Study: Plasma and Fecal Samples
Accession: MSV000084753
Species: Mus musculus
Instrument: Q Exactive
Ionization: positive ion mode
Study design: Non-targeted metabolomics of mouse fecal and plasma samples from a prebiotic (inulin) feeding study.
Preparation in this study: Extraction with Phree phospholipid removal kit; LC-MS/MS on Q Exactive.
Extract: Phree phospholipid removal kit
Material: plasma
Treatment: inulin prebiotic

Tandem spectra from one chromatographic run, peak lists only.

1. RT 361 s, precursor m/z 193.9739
+++, > 50 %: 171.0379 / 153.0275 / 111.9688 | ++, 15–50 %: 129.9790 / 170.9733 / 135.0443 / 169.0225 / 108.9615 / 130.0170 / 170.9585 / 153.0406 | +, ≤ 15 %: 141.9705 / 152.9473 / 151.0121 / 181.0334 / 142.9783 / 82.9338 / 107.9604 / 87.0923

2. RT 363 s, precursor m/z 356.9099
+++, > 50 %: 90.9772 / 220.9345 | ++, 15–50 %: 288.9218

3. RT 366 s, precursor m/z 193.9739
+++, > 50 %: 171.0378 / 153.0274 / 111.9686 | ++, 15–50 %: 129.9792 / 135.0440 / 170.9732 / 169.0221 / 130.0170 / 170.9583 | +, ≤ 15 %: 108.9612 / 153.0405 / 141.9705 / 142.9781 / 151.0115 / 152.9478 / 181.0336 / 162.0548 / 82.9339 / 87.0923 / 112.0060 / 118.9542

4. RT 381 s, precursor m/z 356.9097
+++, > 50 %: 90.9772 / 220.9346 | ++, 15–50 %: 288.9220

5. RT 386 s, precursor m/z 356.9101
+++, > 50 %: 90.9772 / 220.9346 | ++, 15–50 %: 288.9219

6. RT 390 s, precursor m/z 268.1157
+++, > 50 %: 90.9771 / 153.0524 | ++, 15–50 %: 158.9641 / 154.0599 | +, ≤ 15 %: 97.0628 / 136.0615 / 227.0792 / 108.0424 / 92.0111 / 268.1170

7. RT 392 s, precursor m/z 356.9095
+++, > 50 %: 90.9772 / 220.9345 | ++, 15–50 %: 288.9219

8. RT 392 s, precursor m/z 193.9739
+++, > 50 %: 171.0379 / 153.0275 / 111.9687 | ++, 15–50 %: 129.9790 / 135.0442 / 170.9581 / 170.9733 / 130.0169 / 153.0406 / 108.9612 / 152.9470 / 169.0225 | +, ≤ 15 %: 141.9707 / 151.0115 / 142.9782 / 98.0605 / 107.9607 / 125.9644 / 148.0269 / 181.0341 / 152.9950

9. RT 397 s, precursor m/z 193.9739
+++, > 50 %: 171.0377 / 153.0275 / 111.9686 | ++, 15–50 %: 135.0441 / 129.9790 / 130.0169 / 108.9614 / 169.0223 / 170.9720 / 170.9611 / 152.9474 / 141.9709 | +, ≤ 15 %: 153.0410 / 181.0334 / 151.0124 / 142.9785 / 125.9651 / 82.9340 / 107.9602 / 87.0925 / 149.0602 / 152.9944 / 112.0070 / 98.0610

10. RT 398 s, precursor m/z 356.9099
+++, > 50 %: 90.9772 / 220.9345 | ++, 15–50 %: 288.9217

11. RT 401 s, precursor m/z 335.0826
+++, > 50 %: 335.0824 / 253.0167 / 254.0246 / 308.0715 | +, ≤ 15 %: 271.0278

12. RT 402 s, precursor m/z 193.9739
+++, > 50 %: 171.0379 / 111.9687 / 153.0279 | ++, 15–50 %: 135.0439 / 129.9791 / 170.9737 / 130.0171 / 108.9614 / 169.0224 / 141.9703 / 152.9471 / 170.9585 / 153.0411 | +, ≤ 15 %: 151.0120 / 142.9788 / 82.9341 / 125.9643 / 152.9951 / 107.9604 / 155.9754 / 118.9552 / 148.0273 / 181.0331 / 87.0922 / 188.9711

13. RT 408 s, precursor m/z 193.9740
+++, > 50 %: 171.0378 / 111.9686 / 153.0274 | ++, 15–50 %: 135.0442 / 170.9732 / 130.0170 / 129.9789 / 170.9582 / 153.0408 / 169.0223 / 141.9700 / 108.9612 | +, ≤ 15 %: 152.9478 / 142.9783 / 151.0120 / 88.9527 / 181.0336 / 107.9602 / 87.0921 / 82.9338 / 152.9945 / 107.0501 / 125.9639 / 85.1128

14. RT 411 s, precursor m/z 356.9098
+++, > 50 %: 90.9772 / 220.9346 | ++, 15–50 %: 288.9223

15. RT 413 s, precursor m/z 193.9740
+++, > 50 %: 111.9688 / 171.0379 / 153.0275 | ++, 15–50 %: 129.9792 / 135.0442 / 170.9733 / 130.0168 / 153.0407 / 108.9614 / 169.0224 / 170.9587 / 141.9704 / 152.9482 | +, ≤ 15 %: 151.0116 / 142.9785 / 82.9337 / 155.9748 / 152.9950 / 152.0709 / 87.0923 / 153.0528 / 148.0279 / 88.9528

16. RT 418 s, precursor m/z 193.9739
+++, > 50 %: 171.0379 / 111.9687 / 153.0275 | ++, 15–50 %: 129.9792 / 135.0439 / 170.9733 / 130.0169 / 170.9583 / 153.0409 / 108.9615 / 152.9473 | +, ≤ 15 %: 141.9706 / 169.0226 / 142.9783 / 151.0117 / 107.9602 / 155.9748 / 152.9953 / 181.0340 / 87.0923 / 112.0065 / 149.0595 / 166.0867

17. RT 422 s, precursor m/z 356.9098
+++, > 50 %: 90.9772 / 220.9346 | ++, 15–50 %: 288.9225

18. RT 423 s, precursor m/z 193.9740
+++, > 50 %: 171.0379 / 111.9688 / 153.0274 | ++, 15–50 %: 129.9791 / 135.0443 / 170.9732 / 170.9582 / 108.9614 / 152.9475 / 141.9704 / 130.0171 / 153.0407 / 169.0222 | +, ≤ 15 %: 151.0117 / 125.9645 / 181.0335 / 142.9782 / 107.9601 / 88.9529 / 82.9338 / 112.0064 / 148.0279 / 102.9489 / 87.0921 / 88.1020

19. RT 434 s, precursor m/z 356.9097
+++, > 50 %: 90.9772 / 220.9346 | ++, 15–50 %: 288.9220

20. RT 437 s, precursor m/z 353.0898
+++, > 50 %: 353.0909 | ++, 15–50 %: 90.9770 / 80.9484 | +, ≤ 15 %: 258.3194 / 204.8690 / 106.9905 / 89.0020

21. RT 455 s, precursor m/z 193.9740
+++, > 50 %: 111.9687 / 171.0379 / 153.0275 | ++, 15–50 %: 129.9789 / 135.0439 / 170.9733 / 130.0172 / 153.0408 / 141.9703 / 170.9584 / 108.9613 / 169.0228 | +, ≤ 15 %: 151.0119 / 152.9480 / 142.9784 / 155.9741 / 152.9949 / 107.9603 / 125.9638 / 181.0333 / 84.9383 / 82.9340 / 156.9577 / 88.9908

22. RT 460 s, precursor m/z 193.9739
+++, > 50 %: 111.9688 / 171.0379 / 153.0275 | ++, 15–50 %: 129.9791 / 135.0444 / 130.0169 / 170.9733 / 108.9616 / 170.9582 / 153.0405 | +, ≤ 15 %: 141.9705 / 169.0222 / 152.9477 / 142.9781 / 151.0114 / 166.0863 / 155.9746 / 152.9946 / 143.9739 / 129.9569

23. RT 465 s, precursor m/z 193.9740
+++, > 50 %: 111.9688 / 171.0378 / 153.0275 | ++, 15–50 %: 129.9791 / 135.0444 / 108.9614 / 141.9703 / 170.9731 / 153.0408 / 130.0166 | +, ≤ 15 %: 152.9478 / 169.0223 / 170.9584 / 152.9948 / 142.9788 / 151.0115 / 125.9645 / 181.0332 / 166.0866 / 148.0271 / 88.9531 / 87.0922 / 155.9754

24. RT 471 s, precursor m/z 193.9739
+++, > 50 %: 111.9687 / 171.0379 / 153.0274 | ++, 15–50 %: 129.9791 / 135.0442 / 130.0168 / 170.9730 / 153.0407 / 152.9471 / 169.0221 / 170.9579 | +, ≤ 15 %: 108.9614 / 141.9703 / 151.0116 / 142.9785 / 181.0338 / 125.9643 / 152.9952 / 98.0606 / 155.9745 / 88.9532 / 102.0227 / 107.9603 / 147.9676 / 188.8429 / 148.0275

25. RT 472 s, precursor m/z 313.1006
+++, > 50 %: 313.1005 | ++, 15–50 %: 213.0243 / 248.9004 | +, ≤ 15 %: 214.0322 / 266.9110 / 265.1335 / 192.9108 / 231.0345 / 235.0862 / 220.9061 / 84.9604 / 174.9002 / 183.0679 / 238.9159 / 210.9213 / 215.0397 / 296.0968 / 182.0604 / 271.9165 / 277.2165 / 124.0218 / 230.8903 / 121.1014 / 202.8952 / 95.0859 / 186.0371 / 258.0584

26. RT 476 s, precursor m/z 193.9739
+++, > 50 %: 111.9688 / 171.0380 | ++, 15–50 %: 153.0274 / 129.9791 / 135.0443 / 170.9731 / 130.0169 / 153.0406 | +, ≤ 15 %: 170.9580 / 108.9616 / 141.9706 / 169.0224 / 152.9479 / 125.9644 / 82.9338 / 142.9784 / 151.0115 / 155.9751 / 181.0339 / 152.9958 / 148.0271

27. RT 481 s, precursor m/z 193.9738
+++, > 50 %: 111.9686 / 153.0274 / 171.0378 | ++, 15–50 %: 129.9791 / 135.0443 / 170.9731 / 153.0408 / 108.9615 / 130.0169 | +, ≤ 15 %: 170.9583 / 141.9706 / 152.9482 / 169.0223 / 142.9782 / 151.0118 / 152.9952 / 125.9642 / 82.9338 / 155.9745 / 98.0606

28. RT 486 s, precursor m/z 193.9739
+++, > 50 %: 111.9687 | ++, 15–50 %: 171.0378 / 129.9791 / 153.0274 / 135.0444 / 130.0169 / 153.0408 / 170.9734 | +, ≤ 15 %: 108.9613 / 170.9585 / 141.9705 / 169.0222 / 125.9643 / 155.9746 / 152.9946 / 152.9477 / 142.9782 / 151.0115 / 166.0867 / 82.9337 / 88.9530

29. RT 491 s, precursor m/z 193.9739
+++, > 50 %: 111.9687 | ++, 15–50 %: 171.0379 / 129.9792 / 153.0274 / 135.0442 / 170.9732 / 130.0171 / 153.0408 | +, ≤ 15 %: 108.9614 / 170.9585 / 152.9478 / 141.9705 / 169.0226 / 152.9950 / 125.9646 / 151.0113

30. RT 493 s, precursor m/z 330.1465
+++, > 50 %: 90.9772 / 220.9346 / 330.1459 | +, ≤ 15 %: 262.1589 / 288.9219 / 237.9085 / 277.2158 / 264.8722

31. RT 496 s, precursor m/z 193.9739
+++, > 50 %: 111.9687 / 171.0380 | ++, 15–50 %: 129.9791 / 153.0274 / 135.0443 / 153.0408 / 130.0170 / 170.9734 | +, ≤ 15 %: 170.9582 / 169.0223 / 108.9617 / 152.9478 / 151.0116 / 141.9704 / 142.9784 / 152.9952 / 88.9529 / 125.9646

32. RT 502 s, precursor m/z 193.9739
+++, > 50 %: 111.9687 | ++, 15–50 %: 171.0380 / 153.0273 / 129.9792 / 135.0442 / 130.0170 / 153.0408 / 170.9729 | +, ≤ 15 %: 108.9616 / 170.9578 / 169.0222 / 152.9949 / 141.9703 / 152.9482 / 151.0116 / 155.9751 / 142.9787 / 107.9603

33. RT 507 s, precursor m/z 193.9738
+++, > 50 %: 111.9687 | ++, 15–50 %: 171.0378 / 153.0274 / 129.9792 / 135.0443 / 130.0168 / 153.0407 / 170.9734 | +, ≤ 15 %: 108.9619 / 170.9584 / 152.9481 / 141.9705 / 169.0220 / 152.9950 / 142.9783 / 98.0606 / 155.9755 / 147.9678 / 125.9648

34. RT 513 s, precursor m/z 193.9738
+++, > 50 %: 111.9687 | ++, 15–50 %: 171.0378 / 153.0279 / 129.9790 / 135.0443 / 153.0413 / 170.9740 / 130.0168 | +, ≤ 15 %: 170.9593 / 108.9618 / 169.0229 / 141.9709 / 152.9490 / 155.9747 / 142.9790 / 151.0122 / 152.9949 / 87.0924 / 125.9647 / 88.9531

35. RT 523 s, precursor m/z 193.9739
+++, > 50 %: 111.9687 / 171.0379 | ++, 15–50 %: 129.9791 / 153.0273 / 153.0407 / 135.0442 / 170.9731 / 130.0167 / 108.9616 | +, ≤ 15 %: 152.9477 / 169.0222 / 141.9705 / 152.9948 / 170.9585 / 142.9781 / 155.9746 / 82.9337 / 107.9601 / 151.0114 / 181.0332 / 125.9642 / 112.0063 / 166.0866 / 88.9526

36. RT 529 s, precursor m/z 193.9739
+++, > 50 %: 111.9688 | ++, 15–50 %: 171.0381 / 129.9791 / 153.0274 / 135.0443 / 153.0408 / 130.0171 / 170.9732 / 108.9613 | +, ≤ 15 %: 170.9584 / 152.9491 / 152.9952 / 169.0228 / 125.9644 / 141.9708 / 151.0116 / 181.0333 / 155.9754 / 88.9528 / 82.9341

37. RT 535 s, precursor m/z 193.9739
+++, > 50 %: 111.9687 | ++, 15–50 %: 153.0275 / 129.9789 / 171.0378 / 135.0444 / 130.0170 / 153.0407 / 170.9732 / 141.9701 / 108.9613 | +, ≤ 15 %: 170.9577 / 152.9480 / 125.9643 / 151.0123 / 153.0534 / 152.9944 / 155.9742 / 142.9783 / 169.0217 / 102.0229 / 88.9527 / 181.0331 / 178.9905

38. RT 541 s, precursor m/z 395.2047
+++, > 50 %: 395.2033 | +, ≤ 15 %: 256.0679 / 311.9149 / 313.1420 / 252.1443 / 378.9475 / 297.7354 / 86.9652

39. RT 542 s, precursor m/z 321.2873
+++, > 50 %: 321.2875 | +, ≤ 15 %: 303.1410 / 263.1982

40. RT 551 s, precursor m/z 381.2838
+++, > 50 %: 381.2826 | +, ≤ 15 %: 145.0428 / 129.0479 / 321.2510 / 83.0222 / 363.3179 / 201.0503 / 365.2993 / 347.2885 / 152.8141 / 131.0275 / 361.2079 / 79.0550

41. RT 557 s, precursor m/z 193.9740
+++, > 50 %: 111.9687 | ++, 15–50 %: 171.0376 / 153.0274 / 129.9790 / 135.0442 / 153.0409 / 130.0169 / 108.9615 | +, ≤ 15 %: 169.0221 / 170.9731 / 151.0114 / 170.9585 / 152.9949 / 125.9646 / 154.0253 / 141.9709 / 152.9486 / 88.9526 / 110.0348 / 155.9738

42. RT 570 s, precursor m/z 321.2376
+++, > 50 %: 321.2391 | +, ≤ 15 %: 90.9767 / 81.0701 / 283.3205 / 130.0236 / 109.1021 / 111.0451 / 192.1298 / 316.1581 / 217.0717 / 163.0194

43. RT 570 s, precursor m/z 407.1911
+++, > 50 %: 339.1906 | ++, 15–50 %: 407.1939 | +, ≤ 15 %: 366.1392 / 365.1441

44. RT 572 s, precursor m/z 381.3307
+++, > 50 %: 381.3298 | +, ≤ 15 %: 145.0429 / 129.0480 / 363.3199 / 365.2989 / 131.0275 / 347.2880 / 147.0221 / 340.1951 / 356.3111 / 263.3248 / 258.3046 / 182.1855 / 77.0058

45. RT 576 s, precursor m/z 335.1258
+++, > 50 %: 335.1252 | +, ≤ 15 %: 121.1019 / 109.1019

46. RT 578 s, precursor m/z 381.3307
+++, > 50 %: 381.3297 | ++, 15–50 %: 145.0429 | +, ≤ 15 %: 129.0480 / 363.3199 / 365.2990 / 131.0274 / 347.2874 / 345.2738 / 147.0220 / 261.1097 / 113.0165

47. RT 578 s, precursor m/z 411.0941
+++, > 50 %: 411.0939 | ++, 15–50 %: 192.1579 / 191.1541 | +, ≤ 15 %: 264.1427 / 282.1526 / 236.1490 / 281.1497 / 343.2226 / 263.1389 / 237.1306 / 235.1446 / 236.1282 / 320.2056 / 191.1271 / 209.1361 / 122.0969 / 208.1339 / 162.1290 / 337.2110

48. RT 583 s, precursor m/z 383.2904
+++, > 50 %: 342.2098 | ++, 15–50 %: 208.0969 / 341.2064 | +, ≤ 15 %: 315.1905 / 180.1025 / 226.1075 / 147.0394 / 181.0510 / 365.3180 / 311.9369 / 351.2981 / 116.8480 / 187.0289 / 268.0168

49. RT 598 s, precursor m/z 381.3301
+++, > 50 %: 381.3298 | ++, 15–50 %: 145.0429 | +, ≤ 15 %: 129.0481 / 363.3194 / 365.2983 / 347.2878 / 131.0274 / 321.2394 / 83.0223 / 345.2737 / 113.0171 / 147.0222 / 338.3442

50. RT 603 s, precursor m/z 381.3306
+++, > 50 %: 381.3296 | ++, 15–50 %: 145.0428 | +, ≤ 15 %: 129.0481 / 363.3202 / 365.2982 / 131.0273 / 347.2878 / 113.0170 / 81.0705 / 95.0165 / 345.2751 / 95.0857 / 147.0220

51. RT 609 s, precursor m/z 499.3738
+++, > 50 %: 250.1074 | ++, 15–50 %: 90.9773 / 226.9514 / 268.1177 / 158.9643 / 324.1809 / 178.1227 / 380.2421 / 176.1070 | +, ≤ 15 %: 222.1126 / 149.0961 / 499.3690 / 204.1021
